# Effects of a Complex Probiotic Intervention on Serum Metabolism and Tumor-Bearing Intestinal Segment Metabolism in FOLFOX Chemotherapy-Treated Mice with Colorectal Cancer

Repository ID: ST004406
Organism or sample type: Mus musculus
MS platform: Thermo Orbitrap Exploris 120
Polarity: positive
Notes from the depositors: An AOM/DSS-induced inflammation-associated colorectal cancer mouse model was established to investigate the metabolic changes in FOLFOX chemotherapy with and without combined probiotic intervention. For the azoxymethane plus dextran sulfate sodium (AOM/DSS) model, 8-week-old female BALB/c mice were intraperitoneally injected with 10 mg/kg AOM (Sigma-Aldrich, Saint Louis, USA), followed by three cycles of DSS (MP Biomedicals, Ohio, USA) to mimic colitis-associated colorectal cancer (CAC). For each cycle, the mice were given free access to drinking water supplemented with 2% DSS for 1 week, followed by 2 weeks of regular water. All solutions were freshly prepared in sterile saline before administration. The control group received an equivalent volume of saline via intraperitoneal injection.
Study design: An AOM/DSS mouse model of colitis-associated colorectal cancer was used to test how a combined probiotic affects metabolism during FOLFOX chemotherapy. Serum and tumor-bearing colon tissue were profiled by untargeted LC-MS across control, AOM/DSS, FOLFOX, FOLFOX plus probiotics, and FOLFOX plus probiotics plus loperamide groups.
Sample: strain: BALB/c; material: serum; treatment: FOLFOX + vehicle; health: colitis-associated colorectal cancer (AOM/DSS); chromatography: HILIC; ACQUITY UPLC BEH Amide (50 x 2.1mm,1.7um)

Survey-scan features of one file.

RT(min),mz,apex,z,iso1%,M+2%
0.42,185.071,4.3e5,-,-,-
0.42,333.206,4.3e5,-,-,-
0.42,351.216,4.3e5,-,-,-
0.42,329.139,3.6e5,-,-,-
0.42,370.355,2.7e5,-,-,-
0.43,100.076,3.2e6,-,-,-
0.43,286.180,1.9e6,-,-,-
0.43,253.164,1.1e6,-,-,-
0.43,325.144,8.8e5,-,-,-
0.43,658.510,3.5e5,-,-,-
0.43,176.071,2.2e5,-,-,-
0.44,102.128,2.8e6,-,-,-
0.44,260.164,2.8e6,-,-,-
0.44,860.586,1.9e6,-,-,-
0.44,354.264,1.8e6,-,-,-
0.44,87.512,1.6e6,-,-,-
0.44,792.551,1.5e6,1,42,-
0.44,281.175,1.4e6,-,-,-
0.44,359.219,1.1e6,-,-,-
0.44,284.165,7.8e5,-,-,-
0.44,122.081,7.4e5,-,-,-
0.44,382.295,7.2e5,-,-,-
0.44,690.562,6.9e5,-,-,-
0.44,417.336,6.7e5,-,-,-
0.44,207.076,5.7e5,-,-,-
0.44,237.148,5.4e5,-,-,-
0.44,145.076,5.2e5,-,-,-
0.44,380.280,3.3e5,-,-,-
0.44,84.081,3.3e5,-,-,-
0.44,97.076,3.1e5,-,-,-
0.45,218.092,3.5e6,1,13,-
0.45,240.180,2.9e6,-,-,-
0.45,334.295,2.3e6,-,-,-
0.45,533.040,1.9e6,-,-,-
0.45,744.553,1.6e6,-,-,-
0.45,799.669,1.5e6,-,-,-
0.45,806.618,1.5e6,-,-,-
0.45,231.072,1.5e6,-,-,-
0.45,233.078,1.2e6,-,-,-
0.45,466.175,1.1e6,-,-,-
0.45,212.149,1.0e6,-,-,-
0.45,990.702,9.1e5,-,-,-
0.45,188.066,8.1e5,-,-,-
0.45,170.072,8.1e5,-,-,-
0.45,745.628,7.5e5,-,-,-
0.45,608.124,7.0e5,-,-,-
0.45,78.287,6.7e5,-,-,-
0.45,685.203,2.1e5,-,-,-
0.47,253.143,2.7e6,-,-,-
0.47,785.653,2.7e6,1,57,-
0.47,239.149,2.2e6,-,-,-
0.47,78.175,1.7e6,-,-,-
0.47,89.060,1.6e6,-,-,-
0.47,173.078,9.4e5,-,-,-
0.47,168.123,9.0e5,-,-,-
0.47,783.640,8.0e5,1,36,-
0.47,133.086,6.8e5,-,-,-
0.47,256.175,6.5e5,-,-,-
0.47,803.602,6.0e5,-,-,-
0.47,581.240,5.4e5,-,-,-
0.47,126.074,5.0e5,-,-,-
0.47,193.122,4.6e5,-,-,-
0.47,140.118,3.4e5,-,-,-
0.48,337.105,3.7e6,-,-,-
0.48,135.080,2.4e6,-,-,-
0.48,316.175,1.5e6,-,-,-
0.48,90.067,1.4e6,-,-,-
0.48,234.152,1.2e6,-,-,-
0.48,118.086,8.5e5,-,-,-
0.48,297.242,6.5e5,-,-,-
0.48,835.662,4.8e5,-,-,-
0.48,431.315,4.4e5,-,-,-
0.48,331.155,4.2e5,-,-,-
0.48,89.738,3.0e5,-,-,-
0.48,90.521,2.9e5,-,-,-
0.49,283.175,3.0e6,1,14,-
0.49,300.202,2.4e6,-,-,-
0.49,729.591,2.2e6,1,51,-
0.49,306.264,2.1e6,-,-,-
0.49,337.235,1.7e6,-,-,-
0.49,279.232,1.5e6,-,-,-
0.49,280.263,1.3e6,-,-,-
0.49,398.290,1.3e6,-,-,-
0.49,689.559,1.3e6,-,-,-
0.49,298.274,1.2e6,-,-,-
0.49,757.623,1.1e6,-,-,-
0.49,702.565,1.0e6,-,-,-
0.49,370.259,9.7e5,-,-,-
0.49,409.331,9.0e5,-,-,-
0.49,451.164,7.4e5,-,-,-
0.49,787.673,6.8e5,-,-,-
0.49,375.214,4.6e5,-,-,-
0.49,801.681,4.2e5,-,-,-
0.49,756.597,3.4e5,-,-,-
0.49,90.186,3.1e5,-,-,-
0.49,148.039,2.7e5,-,-,-
0.49,78.399,2.3e5,-,-,-
0.50,327.201,2.8e6,1,13,-
0.50,245.059,1.8e6,-,-,-
0.50,335.221,1.0e6,-,-,-
0.50,820.585,8.7e5,-,-,-
0.50,725.561,7.3e5,1,32,-
0.50,90.410,6.4e5,-,-,-
0.50,426.358,5.8e5,-,-,-
0.50,206.139,4.1e5,-,-,-
0.50,226.159,3.9e5,-,-,-
0.50,755.610,3.8e5,-,-,-
0.50,135.044,3.1e5,-,-,-
0.50,349.183,3.0e5,-,-,-
0.50,81.290,2.7e5,-,-,-
0.50,307.107,1.8e5,-,-,-
0.51,89.619,1.8e6,-,-,-
0.51,365.232,1.7e6,-,-,-
0.51,125.071,1.3e6,-,-,-
0.51,719.582,7.8e5,-,-,-
0.51,227.175,7.8e5,-,-,-
0.51,350.290,6.2e5,-,-,-
0.51,348.311,5.8e5,-,-,-
0.51,130.086,5.8e5,-,-,-
0.51,864.588,4.1e5,-,-,-
0.51,246.152,3.9e5,-,-,-
0.52,538.431,2.9e6,1,34,-
0.52,111.055,2.1e6,-,-,-
0.52,108.056,1.7e6,-,-,-
0.52,792.552,1.3e6,-,-,-
0.52,371.227,9.5e5,-,-,-
0.52,478.197,9.5e5,-,-,-
0.52,188.967,6.5e5,-,-,-
0.52,409.183,5.5e5,-,-,-
0.52,758.661,5.4e5,-,-,-
0.52,799.543,4.0e5,-,-,-
0.52,760.675,3.7e5,-,-,-
0.52,181.028,3.2e5,-,-,-
0.52,675.543,3.0e5,-,-,-
0.52,787.701,2.6e5,-,-,-
0.53,84.509,3.7e6,-,-,-
0.53,87.512,3.4e6,-,-,-
0.53,900.683,1.9e6,1,58,-
0.53,716.566,1.7e6,-,-,-
0.53,582.457,1.5e6,-,-,-
0.53,177.066,1.3e6,-,-,-
0.53,86.096,5.8e5,-,-,-
0.53,116.070,5.8e5,-,-,-
0.53,826.566,5.3e5,1,57,-
0.53,760.493,4.6e5,-,-,-
0.53,727.575,4.2e5,-,-,-
0.53,787.528,3.8e5,-,-,-
0.54,902.698,2.8e6,-,-,-
0.54,894.693,2.3e6,1,57,-
0.54,844.620,2.3e6,-,-,-
0.54,86.060,1.5e6,-,-,-
0.54,840.588,9.8e5,-,-,-
0.54,742.537,8.6e5,-,-,-
0.54,140.002,7.4e5,-,-,-
0.54,453.209,5.6e5,-,-,-
0.54,85.076,5.5e5,-,-,-
0.54,199.001,3.7e5,-,-,-
0.55,520.333,3.2e6,-,-,-
0.55,866.660,2.5e6,1,61,-
0.55,90.957,2.1e6,-,-,-
0.55,87.842,1.8e6,-,-,-
0.55,91.181,1.2e6,-,-,-
0.55,781.630,6.6e5,-,-,-
0.56,85.175,2.4e6,-,-,-
0.56,764.559,1.8e6,-,-,-
0.56,88.290,1.7e6,-,-,-
0.58,86.285,8.2e5,-,-,-
0.58,202.652,8.1e5,-,-,-
0.59,842.663,1.6e6,-,-,-
0.59,88.510,1.5e6,-,-,-
0.59,201.645,1.3e6,-,-,-
0.59,85.399,1.1e6,-,-,-
0.59,802.668,1.1e6,-,-,-
0.59,92.062,5.5e5,-,-,-
0.60,792.553,2.9e6,-,-,-
0.60,87.736,2.6e6,-,-,-
0.60,774.638,1.7e6,1,67,-
0.60,302.305,1.5e6,-,-,-
0.60,88.958,8.4e5,-,-,-
0.60,801.657,8.0e5,-,-,-
0.61,564.359,1.4e6,-,-,-
0.61,196.652,1.1e6,-,-,-
0.62,87.623,3.0e6,-,-,-
0.62,718.573,3.0e6,1,43,-
0.62,85.843,2.6e6,-,-,-
0.62,828.611,2.0e6,1,51,-
0.62,794.566,1.7e6,-,-,-
0.62,85.955,1.3e6,-,-,-
0.62,716.556,1.0e6,-,-,-
0.62,792.633,9.5e5,-,-,-
0.62,189.639,8.9e5,-,-,-
0.62,757.592,8.0e5,-,-,-
0.63,768.551,3.6e6,-,-,-
0.63,728.561,2.6e6,1,38,-
0.63,764.524,2.1e6,1,36,-
0.63,189.645,2.0e6,-,-,-
0.63,700.526,1.8e6,-,-,-
0.63,86.728,1.8e6,-,-,-
0.63,771.065,1.5e6,-,-,-
0.63,189.767,1.4e6,-,-,-
